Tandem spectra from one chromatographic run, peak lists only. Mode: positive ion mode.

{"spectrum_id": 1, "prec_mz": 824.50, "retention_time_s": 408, "peaks": {"206.9782": 17,"473.1608": 34,"577.5105": 17,"603.1979": 19,"782.4623": 29,"790.2837": 26,"793.4550": 20,"801.4029": 16,"801.4509": 33,"803.2830": 17,"804.3846": 20,"806.3198": 17,"806.4802": 23,"807.3196": 22,"807.4496": 50,"808.4668": 20,"809.2935": 20,"809.4408": 27,"811.4651": 22,"812.4219": 27,"813.4019": 100,"814.8638": 17,"816.3923": 20,"817.4037": 27,"818.4495": 20,"819.4195": 17,"821.9945": 23,"822.4850": 20}}

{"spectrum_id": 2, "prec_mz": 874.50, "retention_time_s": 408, "peaks": {"112.8941": 19,"552.5252": 21,"579.5624": 20,"606.5718": 26,"760.3755": 29,"836.2471": 35,"852.4206": 22,"852.5046": 38,"852.8083": 53,"853.4292": 35,"854.7750": 31,"857.4055": 26,"859.8353": 26,"860.5278": 31,"861.3965": 40,"861.5060": 93,"861.5626": 53,"862.2787": 53,"862.5278": 100,"862.7041": 35,"862.9240": 33,"863.4352": 26,"863.4965": 26,"864.2686": 33,"865.3567": 22,"866.4371": 44,"866.7975": 20,"867.5663": 53}}

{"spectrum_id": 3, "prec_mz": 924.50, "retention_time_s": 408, "peaks": {"901.4695": 68,"902.7880": 48,"903.4125": 52,"904.3126": 68,"904.4612": 68,"905.5721": 34,"906.5521": 55,"907.9005": 55,"908.4486": 34,"909.2456": 52,"909.4172": 31,"911.5612": 96,"912.1820": 41,"912.6128": 34,"913.1760": 34,"913.6920": 48,"913.9235": 42,"914.3927": 34,"915.3026": 27,"915.4094": 55,"916.4394": 55,"917.4027": 100,"919.2803": 28,"920.2911": 28,"920.5053": 59,"921.5004": 48,"922.1685": 34,"922.4086": 34}}

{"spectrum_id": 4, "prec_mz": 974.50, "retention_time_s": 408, "peaks": {"112.8943": 18,"206.9898": 35,"561.3020": 16,"633.2365": 16,"910.2471": 30,"917.6967": 20,"950.5679": 20,"951.6418": 20,"951.9705": 20,"952.5790": 30,"956.2104": 20,"959.8735": 20,"963.4542": 31,"964.5168": 51,"966.3498": 31,"966.8515": 44,"967.2043": 100,"967.3962": 25,"967.5313": 56,"968.7319": 46,"969.0484": 36,"971.8624": 31,"972.5773": 41,"972.8945": 39}}

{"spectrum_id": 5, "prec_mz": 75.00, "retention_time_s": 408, "peaks": {"51.0207": 4,"53.0025": 14,"53.0402": 4,"55.0562": 5,"56.0507": 7,"58.0285": 11,"58.0669": 1,"59.0500": 100,"60.0468": 13,"60.0571": 6,"60.0776": 2,"61.0383": 21,"65.0385": 3,"69.0449": 15,"70.0648": 7,"72.0792": 2}}

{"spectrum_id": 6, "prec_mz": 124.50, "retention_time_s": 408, "peaks": {"56.0490": 6,"58.0643": 67,"59.0485": 29,"59.0723": 26,"65.0376": 26,"67.0521": 6,"68.0500": 6,"69.0306": 8,"69.0696": 15,"70.0653": 10,"72.0804": 11,"73.0649": 17,"77.0373": 16,"79.0541": 10,"80.0472": 7,"84.9576": 6,"91.0532": 8,"92.0531": 6,"93.0323": 6,"109.0109": 12,"109.0710": 8,"114.0914": 25,"117.0628": 10,"118.0850": 100,"119.0871": 11,"120.0794": 11,"121.0239": 6,"122.0969": 7}}

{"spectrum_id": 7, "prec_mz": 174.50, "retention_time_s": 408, "peaks": {"59.0488": 27,"65.0364": 24,"73.0657": 29,"77.0377": 28,"91.0521": 33,"93.0568": 43,"103.0419": 26,"105.0697": 23,"109.0674": 23,"115.0538": 37,"118.0623": 22,"118.0821": 27,"120.0787": 44,"121.0700": 32,"133.0642": 47,"135.0431": 100,"135.1032": 35,"143.0676": 24,"144.0732": 48,"146.0600": 41,"149.0211": 84,"150.0353": 43,"159.0763": 34,"161.0935": 22,"162.1118": 96,"163.0381": 46,"163.1222": 21,"165.0986": 26}}

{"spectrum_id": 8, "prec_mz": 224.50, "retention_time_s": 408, "peaks": {"85.0274": 19,"91.0546": 20,"103.0538": 21,"117.0594": 22,"120.0806": 67,"129.0719": 29,"136.0779": 48,"143.0776": 19,"146.0609": 35,"149.0230": 84,"159.0667": 30,"165.0546": 19,"175.0353": 28,"177.0560": 25,"177.1261": 23,"185.0836": 21,"188.0702": 32,"203.0575": 19,"205.1603": 100,"207.1135": 71,"208.1177": 20,"209.1560": 26,"211.1089": 19,"214.0892": 18,"217.1031": 21,"219.1781": 21,"220.1807": 49,"222.1141": 19}}

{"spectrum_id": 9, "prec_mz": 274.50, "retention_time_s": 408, "peaks": {"89.0603": 15,"119.0783": 2,"120.0813": 8,"121.0267": 5,"133.0875": 19,"136.0737": 7,"149.0238": 100,"150.0272": 13,"151.0933": 2,"152.1081": 3,"166.0872": 7,"177.1144": 11,"183.1055": 2,"191.0939": 2,"195.1274": 3,"201.0461": 3,"205.0872": 8,"206.0933": 2,"207.1060": 3,"221.1342": 5,"237.1632": 6,"239.1539": 5,"251.1406": 2,"251.2010": 3,"255.1716": 3,"261.1240": 2,"265.1604": 4,"269.2165": 2}}

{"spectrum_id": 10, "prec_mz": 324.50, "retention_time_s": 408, "peaks": {"87.0424": 11,"89.0579": 29,"103.0371": 12,"131.0699": 11,"133.0852": 28,"163.0949": 15,"175.0932": 12,"177.1107": 18,"191.0914": 9,"195.1221": 16,"207.1206": 24,"209.1003": 8,"239.1478": 13,"251.1479": 25,"265.1270": 12,"283.1740": 65,"284.1737": 22,"285.1801": 7,"290.1823": 8,"297.1525": 35,"298.1567": 7,"305.1563": 63,"306.1575": 13,"315.1335": 9,"317.1363": 8,"319.1330": 25,"321.1300": 100,"322.1369": 21}}

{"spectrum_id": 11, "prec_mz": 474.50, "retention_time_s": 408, "peaks": {"133.0875": 21,"147.0671": 26,"207.0352": 27,"221.0862": 37,"295.1033": 20,"341.0192": 94,"342.0143": 24,"343.0180": 27,"369.1249": 28,"389.1804": 21,"429.0927": 48,"430.0943": 25,"443.2665": 21,"445.1225": 84,"446.1229": 42,"447.1242": 33,"451.2045": 50,"452.2219": 19,"453.1749": 28,"455.1945": 21,"459.1706": 21,"460.2528": 23,"461.2785": 48,"462.1624": 26,"462.2751": 22,"465.1847": 55,"466.1918": 20,"467.1940": 100}}

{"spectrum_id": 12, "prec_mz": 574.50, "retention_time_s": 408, "peaks": {"206.9819": 8,"389.1753": 13,"405.1502": 9,"505.3056": 21,"506.3036": 11,"521.2998": 7,"545.2784": 8,"552.3200": 12,"553.2305": 11,"555.2283": 28,"556.2877": 33,"557.2139": 22,"557.3048": 15,"558.2165": 10,"559.2545": 47,"559.3121": 24,"560.2627": 30,"561.2695": 100,"562.2776": 38,"563.2584": 18,"565.2652": 12,"566.2599": 8,"566.3140": 7,"569.2336": 11,"570.3349": 8,"571.2230": 23,"572.2589": 8,"572.3449": 14}}

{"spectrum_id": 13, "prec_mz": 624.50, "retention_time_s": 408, "peaks": {"221.0827": 14,"267.0063": 13,"281.0533": 16,"355.0685": 46,"356.0721": 16,"357.0661": 11,"481.1958": 19,"531.3093": 18,"543.2718": 14,"572.3373": 11,"594.2483": 11,"601.2495": 26,"604.3723": 11,"606.3724": 12,"610.1820": 83,"610.3146": 13,"611.1851": 52,"611.2656": 25,"612.1862": 41,"612.3362": 18,"613.2205": 16,"614.3553": 17,"615.2565": 34,"616.2950": 17,"616.3654": 100,"617.2820": 17,"617.3781": 43,"618.3600": 16}}

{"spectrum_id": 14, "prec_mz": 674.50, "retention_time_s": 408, "peaks": {"341.0155": 11,"429.0886": 11,"430.0850": 8,"527.2859": 11,"638.3489": 9,"650.3517": 11,"652.3333": 11,"653.3588": 9,"654.3359": 93,"655.1986": 10,"655.3342": 36,"656.3640": 100,"657.2659": 22,"657.3697": 39,"658.3178": 16,"658.3694": 13,"659.4161": 9,"660.3135": 12,"661.2585": 12,"661.4048": 16,"663.3961": 9,"667.3907": 10,"668.3339": 13,"669.3395": 15,"670.3246": 46,"671.2515": 13,"671.3242": 18,"672.3358": 86}}

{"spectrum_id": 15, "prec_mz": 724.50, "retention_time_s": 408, "peaks": {"112.8959": 38,"206.9808": 54,"634.3197": 53,"638.3678": 33,"663.3654": 57,"701.2774": 100,"702.2100": 35,"702.3403": 71,"703.2784": 35,"705.2742": 70,"706.3469": 36,"708.4067": 76,"710.1766": 41,"710.2836": 47,"711.3167": 35,"711.4280": 47,"712.2934": 35,"713.2358": 44,"713.4282": 47,"714.3530": 56,"715.2739": 71,"715.3871": 74,"717.3143": 59,"717.3754": 53,"718.3835": 71,"719.3728": 86,"720.2849": 47,"722.3736": 45}}

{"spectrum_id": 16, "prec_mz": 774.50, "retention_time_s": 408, "peaks": {"206.9855": 37,"493.3864": 29,"750.4489": 40,"751.2361": 39,"752.4504": 32,"753.2471": 32,"753.4241": 38,"754.4530": 32,"755.3904": 36,"756.3937": 29,"757.3432": 54,"757.4614": 47,"758.2296": 58,"758.3840": 49,"759.2200": 60,"759.3679": 32,"761.3455": 54,"763.8562": 71,"764.3580": 51,"764.4449": 87,"765.4214": 100,"766.3582": 31,"766.4237": 33,"767.3965": 42,"769.3896": 69,"770.5055": 33,"771.3530": 40,"772.4102": 49}}

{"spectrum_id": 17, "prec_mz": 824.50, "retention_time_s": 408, "peaks": {"206.9812": 36,"551.5248": 27,"756.5253": 24,"763.3113": 27,"801.3425": 69,"803.6512": 36,"804.8404": 43,"805.3776": 32,"805.4619": 37,"806.4080": 55,"806.9395": 85,"807.3439": 22,"808.3204": 30,"808.4295": 59,"809.4208": 36,"809.7601": 32,"810.3590": 28,"810.4385": 33,"813.4064": 49,"814.4318": 26,"814.9156": 41,"815.2848": 36,"815.4417": 86,"817.3492": 100,"818.4327": 51,"819.4008": 41}}

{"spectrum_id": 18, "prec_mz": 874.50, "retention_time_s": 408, "peaks": {"206.9811": 34,"551.5073": 34,"552.4979": 21,"578.5302": 19,"579.5279": 52,"808.3622": 41,"851.3556": 19,"851.7767": 26,"852.4480": 38,"852.8114": 74,"860.3373": 19,"860.8510": 38,"861.5279": 100,"861.6799": 15,"862.2852": 31,"862.3669": 34,"862.5314": 96,"863.5380": 27,"864.4728": 15,"865.3650": 19,"866.3790": 19,"868.2571": 27,"868.3035": 23,"868.4252": 17,"868.4619": 48,"869.4038": 69,"872.1832": 15,"872.3962": 31}}

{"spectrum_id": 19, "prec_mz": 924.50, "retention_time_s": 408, "peaks": {"206.9807": 25,"901.8220": 22,"902.8156": 20,"903.5471": 33,"904.8260": 39,"906.2757": 100,"906.4608": 18,"907.2554": 18,"908.5352": 54,"910.7571": 26,"910.7950": 17,"912.3014": 37,"912.3748": 65,"913.1846": 28,"913.4449": 22,"913.6825": 32,"914.1822": 33,"914.4909": 26,"916.3624": 18,"917.6282": 15,"917.7566": 15,"918.7066": 19,"918.9825": 30,"920.9404": 37,"922.0570": 19,"922.4236": 37,"922.6746": 15,"922.7861": 28}}

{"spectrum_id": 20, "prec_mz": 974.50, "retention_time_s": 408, "peaks": {"206.9820": 40,"950.6376": 29,"952.4629": 35,"958.9199": 29,"960.1535": 23,"960.4073": 58,"960.5010": 38,"960.9438": 23,"961.1252": 23,"961.8871": 23,"962.2639": 29,"962.4303": 23,"963.8766": 29,"963.9692": 35,"964.2713": 58,"964.7537": 23,"965.4689": 36,"965.7892": 41,"965.9735": 23,"966.8438": 79,"967.1925": 100,"967.3434": 23,"967.5417": 35,"967.8750": 64,"968.1650": 41,"969.4221": 47,"970.2094": 23,"972.6281": 35}}

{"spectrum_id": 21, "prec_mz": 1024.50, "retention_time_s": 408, "peaks": {"112.8954": 30,"206.9883": 42,"962.3865": 30,"968.3452": 30,"970.3677": 30,"986.6863": 30,"992.1323": 30,"1000.6326": 46,"1001.9291": 46,"1002.1839": 31,"1002.4978": 54,"1003.1692": 84,"1005.3785": 54,"1005.7278": 38,"1007.4484": 38,"1008.5275": 35,"1009.3049": 31,"1009.5652": 38,"1012.2098": 100,"1012.3087": 62,"1012.9354": 97,"1013.1041": 31,"1013.5267": 31,"1016.4744": 46,"1016.6313": 31,"1017.0320": 23,"1018.0026": 23,"1019.4971": 39}}

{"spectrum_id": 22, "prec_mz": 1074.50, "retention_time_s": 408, "peaks": {"561.2752": 32,"890.3356": 41,"944.7338": 42,"1008.6321": 43,"1047.2021": 33,"1050.7515": 33,"1051.8688": 89,"1053.8666": 67,"1054.3665": 55,"1056.4998": 33,"1056.7063": 44,"1057.5355": 44,"1058.7732": 100,"1059.6281": 44,"1059.7798": 89,"1061.0905": 84,"1061.3849": 44,"1062.3809": 33,"1062.4421": 44,"1063.4792": 33,"1064.8383": 56,"1065.5020": 45,"1066.8627": 34,"1068.5139": 34,"1069.0222": 33,"1069.5717": 45,"1070.2646": 56,"1070.4586": 78}}

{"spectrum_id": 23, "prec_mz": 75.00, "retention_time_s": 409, "peaks": {"53.0012": 9,"53.0377": 6,"55.0517": 5,"56.0456": 3,"57.0316": 4,"59.0483": 100,"60.0462": 5,"60.0798": 2,"61.0275": 13,"69.0430": 14,"70.0630": 3,"72.0415": 5,"72.0797": 4,"73.0633": 4}}

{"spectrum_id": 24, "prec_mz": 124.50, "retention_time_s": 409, "peaks": {"51.0207": 6,"55.0551": 6,"58.0655": 36,"59.0489": 32,"59.0722": 10,"60.0468": 6,"61.0293": 7,"65.0388": 17,"69.0682": 7,"70.0658": 8,"72.0799": 17,"73.0644": 19,"77.0394": 10,"79.0535": 8,"84.0449": 7,"84.0791": 6,"89.0602": 7,"91.0555": 8,"107.0806": 8,"109.0801": 7,"114.0676": 19,"114.0890": 50,"115.0904": 12,"118.0860": 100,"119.0833": 13,"120.0851": 6,"121.0294": 10,"122.0938": 8}}

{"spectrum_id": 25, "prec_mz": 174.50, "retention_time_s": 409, "peaks": {"55.0549": 32,"59.0494": 32,"73.0648": 35,"77.0373": 34,"79.0544": 28,"84.9613": 23,"91.0552": 41,"93.0665": 30,"105.0697": 30,"115.0548": 22,"117.0646": 23,"118.0640": 21,"120.0820": 32,"128.0607": 24,"133.1053": 20,"135.0450": 68,"135.0962": 24,"149.0240": 72,"149.1177": 23,"153.1281": 32,"156.0833": 20,"157.0961": 33,"162.1143": 100,"163.0409": 57,"163.1215": 25,"164.0428": 23,"170.0958": 23,"171.1492": 33}}

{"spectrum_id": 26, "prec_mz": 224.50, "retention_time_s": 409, "peaks": {"69.0701": 25,"77.0385": 19,"85.0291": 32,"93.0699": 38,"103.0535": 27,"117.0653": 23,"118.0649": 25,"120.0810": 64,"121.0645": 21,"129.0710": 23,"136.0763": 45,"145.0990": 31,"146.0600": 35,"149.0221": 93,"159.0670": 35,"161.1054": 25,"165.0556": 24,"177.1275": 25,"188.0738": 27,"205.1579": 100,"206.1656": 32,"207.1159": 62,"208.1307": 20,"209.1537": 21,"214.0932": 20,"217.1078": 25,"219.1768": 26,"220.1824": 40}}

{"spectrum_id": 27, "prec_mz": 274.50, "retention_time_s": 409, "peaks": {"57.0692": 3,"89.0577": 20,"120.0802": 9,"121.0283": 3,"133.0856": 26,"136.0716": 8,"149.0231": 100,"150.0252": 9,"152.1068": 5,"161.0987": 3,"166.0872": 8,"175.0989": 3,"177.1127": 14,"186.0927": 3,"195.1220": 3,"205.0865": 8,"206.0939": 3,"206.9855": 3,"221.1325": 3,"237.1586": 4,"239.1481": 6,"251.1386": 3,"253.1365": 3,"254.1568": 3,"255.1683": 4,"261.1247": 4,"265.1562": 3,"269.1461": 3}}

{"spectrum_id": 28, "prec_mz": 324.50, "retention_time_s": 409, "peaks": {"87.0430": 9,"89.0582": 22,"103.0378": 8,"131.0689": 9,"133.0852": 33,"151.0922": 8,"163.0938": 26,"175.0950": 8,"177.1106": 16,"195.1196": 14,"207.1211": 25,"209.0999": 13,"239.1461": 11,"251.1486": 20,"265.1367": 11,"283.1752": 50,"284.1774": 17,"290.1851": 15,"291.1916": 9,"297.1542": 35,"305.1565": 52,"306.1579": 12,"308.1919": 8,"311.1347": 8,"314.1785": 12,"319.1323": 22,"321.1292": 100,"322.1300": 14}}

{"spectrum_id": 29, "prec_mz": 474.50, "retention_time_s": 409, "peaks": {"133.0857": 22,"221.0829": 25,"295.1022": 25,"341.0195": 83,"342.0174": 26,"369.1246": 28,"429.0894": 69,"430.0932": 26,"431.0857": 23,"445.1218": 70,"446.1279": 33,"447.1220": 27,"451.1992": 93,"453.1710": 38,"455.1724": 20,"457.2719": 19,"459.1802": 24,"459.2609": 28,"461.2756": 81,"462.1638": 29,"462.2670": 32,"463.2671": 19,"464.2112": 38,"465.1796": 86,"466.1747": 32,"467.1893": 100,"468.1819": 19,"469.1939": 29}}

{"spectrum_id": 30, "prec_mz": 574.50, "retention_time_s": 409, "peaks": {"389.1758": 10,"405.1531": 11,"417.2094": 11,"505.2991": 25,"527.2784": 14,"543.2560": 12,"551.2222": 15,"553.2324": 15,"555.2172": 42,"555.3009": 8,"556.2817": 27,"557.1896": 9,"557.2788": 24,"558.2145": 17,"558.3180": 12,"559.2498": 58,"559.3025": 24,"560.2540": 22,"561.2667": 100,"562.2708": 42,"563.2621": 14,"564.2681": 10,"565.2581": 17,"567.2269": 11,"569.2203": 19,"570.3139": 15,"571.2390": 26,"572.3481": 16}}

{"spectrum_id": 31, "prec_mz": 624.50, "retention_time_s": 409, "peaks": {"221.0860": 10,"355.0721": 36,"356.0742": 16,"531.3142": 11,"586.3630": 9,"601.2752": 21,"603.2697": 19,"604.3694": 14,"606.3523": 19,"607.3502": 10,"609.3275": 11,"610.1863": 76,"610.3151": 12,"611.1899": 31,"611.2576": 25,"612.1859": 22,"612.3091": 24,"613.1951": 20,"613.2587": 17,"614.1808": 11,"614.3442": 33,"615.2227": 12,"615.3592": 16,"616.3696": 100,"617.2813": 27,"617.3747": 59,"618.3574": 22,"619.3154": 9}}

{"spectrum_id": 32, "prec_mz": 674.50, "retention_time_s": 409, "peaks": {"341.0188": 13,"355.0683": 7,"429.0867": 11,"527.2815": 10,"545.3034": 12,"616.3748": 10,"638.3480": 13,"649.2155": 9,"651.3033": 14,"652.3390": 13,"653.3534": 15,"654.3365": 88,"655.2560": 12,"655.3392": 31,"656.3570": 100,"657.2563": 12,"657.3634": 32,"658.3465": 20,"659.2565": 8,"659.3104": 8,"661.3107": 15,"666.3517": 10,"667.3861": 8,"668.3150": 9,"669.3386": 23,"670.3235": 42,"671.3235": 15,"672.3337": 73}}

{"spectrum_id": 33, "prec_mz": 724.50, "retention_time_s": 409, "peaks": {"701.3835": 59,"702.2193": 53,"702.3049": 53,"703.2740": 97,"706.2743": 48,"708.1446": 40,"709.2703": 46,"710.2609": 62,"710.3477": 59,"710.4614": 43,"711.2770": 59,"711.3796": 72,"712.3264": 40,"713.3000": 51,"713.3547": 67,"714.3185": 84,"715.1971": 40,"715.3414": 65,"715.4117": 54,"716.3128": 43,"717.2966": 76,"717.4004": 54,"719.3010": 38,"719.3771": 100,"720.3887": 81,"721.2488": 48,"722.3237": 38}}

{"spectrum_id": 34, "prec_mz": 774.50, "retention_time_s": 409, "peaks": {"112.8944": 38,"206.9779": 51,"281.0480": 42,"679.3494": 55,"726.4275": 38,"750.4505": 60,"751.4020": 77,"751.7679": 58,"753.3712": 45,"757.3655": 63,"758.2188": 63,"758.3195": 65,"759.2335": 74,"759.3511": 51,"760.2212": 49,"761.2590": 69,"762.3907": 35,"763.2596": 51,"763.8430": 77,"764.4130": 75,"765.3903": 57,"765.4377": 45,"766.4265": 100,"766.6631": 43,"767.4180": 55,"768.4358": 39,"769.3857": 39,"769.4166": 35}}

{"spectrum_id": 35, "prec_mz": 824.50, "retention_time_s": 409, "peaks": {"552.4988": 53,"603.2256": 28,"628.4724": 28,"801.3812": 57,"803.3056": 53,"805.3763": 43,"806.3697": 100,"807.3005": 32,"807.3836": 38,"807.4492": 35,"808.3729": 22,"809.2816": 43,"809.4199": 24,"813.2909": 32,"813.4479": 41,"814.4260": 82,"814.9503": 22,"815.1849": 27,"815.3998": 30,"817.5143": 33,"817.8320": 38,"818.4501": 27,"819.4119": 27,"820.3986": 27,"820.5200": 22,"821.0864": 22,"821.3332": 30,"822.4808": 35}}

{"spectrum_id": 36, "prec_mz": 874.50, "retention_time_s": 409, "peaks": {"642.4601": 24,"762.3737": 26,"850.7688": 28,"851.3705": 23,"851.4241": 28,"852.3268": 35,"852.4413": 32,"852.5051": 30,"852.8876": 23,"853.4183": 37,"855.3572": 28,"855.5829": 37,"856.3059": 37,"858.5306": 55,"861.3550": 23,"861.5238": 100,"862.2985": 30,"862.5226": 77,"863.3010": 51,"864.4094": 28,"865.5089": 37,"866.2693": 32,"866.4127": 23,"867.3171": 32,"868.1749": 32,"870.3322": 32}}

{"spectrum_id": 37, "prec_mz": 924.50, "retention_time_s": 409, "peaks": {"206.9812": 21,"495.0869": 48,"750.3649": 30,"900.6424": 50,"902.2058": 24,"902.8196": 21,"903.4830": 28,"905.3050": 24,"905.5405": 79,"906.3378": 38,"906.7928": 24,"907.3840": 38,"908.3059": 45,"908.4171": 22,"909.3219": 26,"910.4757": 45,"911.9487": 22,"912.4475": 100,"913.1957": 29,"913.4225": 94,"913.6487": 29,"915.5355": 38,"918.6879": 24,"920.4179": 72,"921.9839": 26,"922.3907": 34}}

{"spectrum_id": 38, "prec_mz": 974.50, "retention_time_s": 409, "peaks": {"206.9830": 44,"820.3177": 34,"951.4214": 47,"952.2215": 26,"952.4437": 31,"953.4273": 48,"956.4061": 31,"956.6586": 31,"957.4712": 42,"959.6748": 42,"959.9592": 40,"960.4813": 24,"961.1833": 100,"962.5466": 34,"962.9193": 47,"964.4625": 26,"966.3430": 42,"966.4371": 26,"966.8645": 59,"967.2036": 85,"967.5292": 53,"967.8513": 24,"968.1812": 51,"968.3588": 32,"969.0115": 26,"970.4325": 32,"971.6091": 32,"972.5923": 85}}

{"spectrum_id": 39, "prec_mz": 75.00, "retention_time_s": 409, "peaks": {"51.0203": 3,"53.0019": 16,"53.0381": 4,"54.0040": 4,"55.0529": 5,"56.0497": 6,"58.0296": 3,"58.0532": 4,"59.0511": 100,"60.0553": 15,"60.0797": 2,"60.9867": 1,"61.0393": 11,"65.0371": 2,"69.0458": 20,"70.0663": 6,"72.0794": 4}}

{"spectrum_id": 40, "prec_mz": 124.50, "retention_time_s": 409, "peaks": {"55.0545": 9,"58.0657": 67,"59.0489": 26,"59.0719": 13,"60.0459": 8,"65.0384": 21,"67.0542": 11,"69.0712": 8,"70.0654": 14,"72.0818": 9,"73.0649": 33,"77.0392": 19,"79.0550": 7,"91.0542": 16,"93.0628": 9,"100.0772": 7,"103.0577": 10,"107.0524": 7,"109.0071": 8,"114.0910": 56,"115.0631": 9,"115.0945": 6,"116.0598": 9,"118.0860": 100,"119.0875": 7,"120.0783": 7,"121.0283": 15,"122.0955": 7}}

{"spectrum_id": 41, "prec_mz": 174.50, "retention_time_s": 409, "peaks": {"55.0552": 28,"59.0508": 24,"70.0652": 27,"72.0817": 21,"79.0557": 19,"81.0703": 30,"84.0805": 27,"84.9606": 41,"91.0553": 25,"93.0730": 23,"103.0492": 27,"105.0709": 51,"107.0510": 20,"107.0852": 23,"114.0558": 18,"115.0553": 28,"117.0674": 29,"118.0787": 24,"120.0829": 38,"128.0655": 21,"130.0792": 23,"133.0669": 20,"135.0452": 100,"145.0692": 25,"149.0244": 81,"162.1137": 46,"163.0421": 31,"163.1227": 23}}

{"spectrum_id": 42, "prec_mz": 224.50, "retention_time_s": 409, "peaks": {"69.0696": 20,"85.0281": 36,"91.0506": 30,"103.0523": 19,"118.0666": 34,"120.0787": 79,"129.0693": 28,"131.0500": 18,"131.0832": 18,"133.0842": 20,"135.1152": 23,"136.0740": 39,"144.0863": 19,"145.1034": 25,"146.0602": 28,"149.0228": 100,"159.0648": 28,"165.0541": 31,"177.0528": 28,"177.1265": 19,"188.0691": 24,"203.1502": 33,"205.1565": 97,"207.1113": 44,"209.1591": 24,"217.1040": 24,"220.1810": 34,"222.1160": 19}}

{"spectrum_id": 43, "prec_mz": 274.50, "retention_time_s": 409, "peaks": {"57.0689": 3,"59.0524": 2,"89.0586": 16,"120.0800": 10,"121.0272": 5,"133.0854": 16,"136.0696": 5,"149.0229": 100,"150.0267": 13,"152.1078": 3,"155.0787": 2,"161.0960": 2,"166.0868": 6,"177.1127": 10,"195.1185": 2,"205.0825": 8,"221.1334": 2,"237.1617": 3,"239.1483": 4,"251.1427": 2,"253.1626": 4,"255.1747": 5,"261.1254": 4,"265.1554": 2,"267.1368": 3,"269.1482": 3,"270.2771": 2,"271.1856": 2}}

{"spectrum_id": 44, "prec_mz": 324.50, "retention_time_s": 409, "peaks": {"87.0428": 11,"89.0590": 29,"103.0374": 12,"121.0849": 9,"131.0697": 14,"133.0855": 37,"162.0916": 9,"163.0972": 39,"175.0939": 9,"177.1127": 21,"195.1228": 15,"207.1225": 33,"209.1019": 17,"239.1489": 12,"251.1518": 28,"253.1292": 11,"265.1339": 10,"283.1760": 64,"284.1787": 24,"290.1878": 24,"297.1538": 46,"305.1569": 58,"306.1640": 13,"308.1970": 13,"315.1301": 13,"319.1390": 23,"321.1325": 100,"322.1335": 15}}

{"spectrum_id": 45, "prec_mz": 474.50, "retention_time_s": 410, "peaks": {"147.0646": 28,"221.0849": 18,"281.0527": 20,"295.1085": 22,"341.0193": 80,"342.0187": 27,"343.0204": 24,"369.1219": 28,"397.2063": 18,"429.0869": 66,"430.0937": 25,"431.0917": 25,"445.1224": 100,"446.1233": 46,"447.1176": 29,"451.2056": 33,"453.1760": 37,"459.1677": 24,"459.2556": 23,"460.1920": 16,"461.1742": 18,"461.2722": 66,"462.1476": 15,"462.2585": 22,"463.1596": 16,"465.1832": 46,"467.1862": 63,"469.1685": 18}}

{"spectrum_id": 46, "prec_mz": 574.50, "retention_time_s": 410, "peaks": {"206.9817": 7,"389.1814": 10,"405.1559": 9,"417.2134": 15,"426.2416": 8,"505.3013": 20,"521.3114": 7,"527.2772": 8,"553.1987": 13,"555.2359": 51,"556.2778": 25,"557.2241": 14,"557.2825": 21,"558.3535": 10,"559.2545": 81,"560.2522": 12,"560.3113": 12,"561.2702": 100,"562.2693": 28,"563.2700": 11,"564.2585": 8,"565.2571": 15,"567.2332": 7,"569.2247": 22,"570.2149": 10,"570.3356": 8,"571.2215": 13,"572.3492": 12}}

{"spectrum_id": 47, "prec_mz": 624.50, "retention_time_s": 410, "peaks": {"221.0868": 12,"281.0525": 12,"355.0704": 38,"356.0739": 14,"527.2960": 15,"531.3240": 13,"543.2589": 11,"572.3575": 13,"598.3726": 10,"601.2412": 11,"601.3156": 14,"603.2612": 11,"606.3513": 19,"610.1813": 85,"611.2159": 89,"612.1861": 36,"612.3346": 23,"613.2087": 26,"613.3435": 16,"614.1962": 16,"614.3630": 21,"615.2658": 19,"616.3679": 100,"617.2710": 13,"617.3749": 74,"618.3598": 20,"620.3619": 12,"622.2669": 13}}

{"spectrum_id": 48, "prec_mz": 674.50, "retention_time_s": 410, "peaks": {"206.9835": 7,"341.0226": 6,"355.0793": 8,"429.0885": 11,"430.0985": 7,"616.3635": 15,"639.3568": 7,"653.2711": 7,"653.3619": 13,"654.3296": 60,"655.3275": 39,"656.3563": 100,"657.2373": 8,"657.3683": 32,"658.3546": 13,"659.2514": 7,"659.3494": 14,"661.2936": 7,"661.3959": 7,"662.3600": 14,"663.3632": 11,"667.3845": 13,"668.3541": 9,"669.3163": 7,"670.3427": 40,"671.3083": 13,"671.3521": 7,"672.3440": 66}}

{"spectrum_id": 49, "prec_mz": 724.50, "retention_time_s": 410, "peaks": {"206.9815": 34,"565.2426": 31,"581.2421": 28,"617.2665": 37,"662.6677": 33,"701.2838": 70,"701.9050": 26,"702.3257": 38,"703.2609": 34,"704.3083": 34,"705.2365": 36,"708.3094": 60,"710.2719": 100,"710.4509": 38,"711.2532": 38,"713.2374": 33,"713.3795": 43,"714.3388": 50,"714.4206": 38,"715.4100": 56,"717.3438": 38,"718.3249": 36,"719.2770": 30,"719.3766": 78,"720.3817": 31,"721.3010": 28,"721.9913": 28,"722.3503": 45}}

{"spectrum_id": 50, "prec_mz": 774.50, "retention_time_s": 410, "peaks": {"206.9810": 30,"281.0482": 26,"750.4487": 32,"750.5544": 23,"751.4125": 53,"753.4033": 39,"755.3900": 32,"756.3814": 62,"757.2316": 23,"757.3529": 30,"758.2195": 52,"759.2256": 66,"760.2014": 55,"760.3387": 27,"761.3060": 27,"761.3694": 23,"763.3303": 26,"764.4146": 68,"764.8558": 26,"765.3621": 20,"765.3987": 32,"766.4306": 100,"767.4279": 67,"768.6909": 23,"769.3735": 39,"770.3779": 48,"771.3659": 38,"772.4437": 20}}

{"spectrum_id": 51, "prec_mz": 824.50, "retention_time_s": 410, "peaks": {"112.8952": 30,"206.9820": 39,"473.1438": 29,"577.5342": 32,"656.3716": 38,"786.4203": 25,"801.2896": 38,"801.3953": 29,"804.3851": 59,"805.3322": 42,"805.9575": 29,"806.4003": 25,"807.3493": 89,"808.4772": 55,"809.4479": 99,"810.1003": 38,"811.3146": 47,"811.3995": 47,"812.2159": 34,"812.3999": 100,"813.3720": 38,"814.4180": 72,"814.9240": 87,"815.1693": 26,"815.4291": 47,"818.4166": 25,"819.3886": 30,"820.4780": 45}}

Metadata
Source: Homo sapiens
MS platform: TripleTOF 5600+
Sample: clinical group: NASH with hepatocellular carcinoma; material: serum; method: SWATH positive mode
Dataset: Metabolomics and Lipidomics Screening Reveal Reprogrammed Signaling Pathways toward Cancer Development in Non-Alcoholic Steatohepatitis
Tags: NASH, HCC, Cancer, Metabolomics
